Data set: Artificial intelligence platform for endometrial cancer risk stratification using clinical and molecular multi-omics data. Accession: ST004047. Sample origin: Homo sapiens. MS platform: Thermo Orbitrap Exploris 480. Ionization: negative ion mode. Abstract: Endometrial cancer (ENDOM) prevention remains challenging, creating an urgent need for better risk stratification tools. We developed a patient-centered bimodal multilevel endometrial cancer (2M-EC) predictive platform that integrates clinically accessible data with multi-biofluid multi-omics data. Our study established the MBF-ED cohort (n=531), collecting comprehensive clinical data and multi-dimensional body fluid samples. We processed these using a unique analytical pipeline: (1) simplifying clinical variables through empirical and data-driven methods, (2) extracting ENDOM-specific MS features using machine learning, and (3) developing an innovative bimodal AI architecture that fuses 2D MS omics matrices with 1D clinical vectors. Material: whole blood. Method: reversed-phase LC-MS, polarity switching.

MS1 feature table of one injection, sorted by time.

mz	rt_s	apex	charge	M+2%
271.191	475	1.3e6	-	-
364.226	475	1.1e6	-	-
483.313	475	1.0e6	-	-
455.247	476	5.4e6	1	-
511.304	476	2.1e6	-	-
303.233	476	1.0e6	-	-
343.249	476	9.1e5	-	-
497.291	476	7.7e5	-	-
357.228	476	5.6e5	-	-
328.162	476	6.1e6	2	-
433.316	476	9.7e5	-	-
514.278	476	9.6e5	-	-
896.602	476	9.4e5	1	-
329.233	477	3.9e6	1	-
361.275	477	2.2e6	1	-
502.271	477	1.5e6	1	36
529.289	478	4.2e6	1	-
227.202	478	4.0e6	1	-
512.300	478	3.4e6	1	-
608.318	478	2.0e6	1	-
353.232	478	1.2e6	1	-
359.223	478	8.4e5	-	-
457.295	478	7.6e5	1	-
256.192	478	6.7e5	-	-
471.348	478	2.6e6	1	-
335.223	478	1.9e6	1	-
462.963	479	2.7e6	1	-
275.165	479	9.1e5	-	-
121.029	480	2.9e6	-	-
495.278	480	8.7e5	1	-
469.334	480	6.9e5	-	-
445.332	480	6.0e5	-	-
373.275	480	2.2e6	1	-
485.328	480	2.0e6	1	-
533.385	480	1.4e6	1	-
323.185	480	1.1e6	-	-
264.837	480	8.4e5	-	-
325.202	480	7.7e5	-	-
351.254	480	7.4e5	-	-
326.158	480	6.3e5	-	-
489.342	480	5.9e5	-	-
255.133	480	5.9e5	-	-
299.223	481	2.3e6	1	9
535.400	481	1.7e6	1	-
565.284	481	8.2e5	-	-
319.152	481	7.2e5	-	-
161.914	481	7.0e5	-	-
379.050	481	6.1e5	-	-
266.834	481	5.6e5	-	-
331.228	482	2.1e6	1	-
499.308	482	7.7e5	-	-
180.860	482	7.5e5	-	-
501.322	482	7.5e5	-	-
265.217	482	3.3e6	1	-
263.202	482	2.9e6	1	-
291.197	482	2.3e6	1	-
445.296	482	1.7e6	1	-
249.222	482	1.6e6	-	-
418.182	482	1.2e6	-	-
396.200	482	1.0e6	-	-
455.337	482	9.3e5	-	-
415.208	482	7.1e5	-	-
209.850	482	5.8e5	-	-
74.025	483	1.4e6	-	-
424.247	483	7.6e5	-	-
541.374	483	5.9e5	-	-
555.304	484	5.5e6	-	-
115.076	484	3.6e6	-	-
634.334	484	2.2e6	1	-
804.538	484	1.0e6	-	-
321.243	484	6.0e5	-	-
538.315	484	4.4e6	1	-
253.217	484	4.3e6	1	-
443.280	484	2.4e6	1	-
355.249	484	9.8e5	-	-
1045.644	484	8.6e5	1	-
878.554	484	8.6e5	1	-
493.258	484	6.8e5	-	-
612.330	485	5.7e6	1	10
708.349	485	3.0e6	1	-
209.155	485	2.2e6	-	-
377.199	485	1.9e6	-	-
343.228	485	1.9e6	1	-
1119.662	485	1.8e6	1	-
577.374	485	1.5e6	-	-
602.302	485	1.5e6	1	63
433.333	485	1.3e6	-	-
365.269	485	9.2e5	-	-
567.273	485	7.6e5	-	-
116.928	485	6.1e6	-	-
347.223	485	1.3e6	-	-
301.157	485	9.7e5	-	-
397.259	485	8.4e5	-	-
276.160	485	6.2e5	-	-
694.333	485	5.9e5	-	-
487.327	486	5.6e6	1	-
184.984	486	1.4e6	-	-
475.306	486	1.2e6	-	-
407.244	486	1.1e6	-	-
383.280	486	8.2e5	-	-
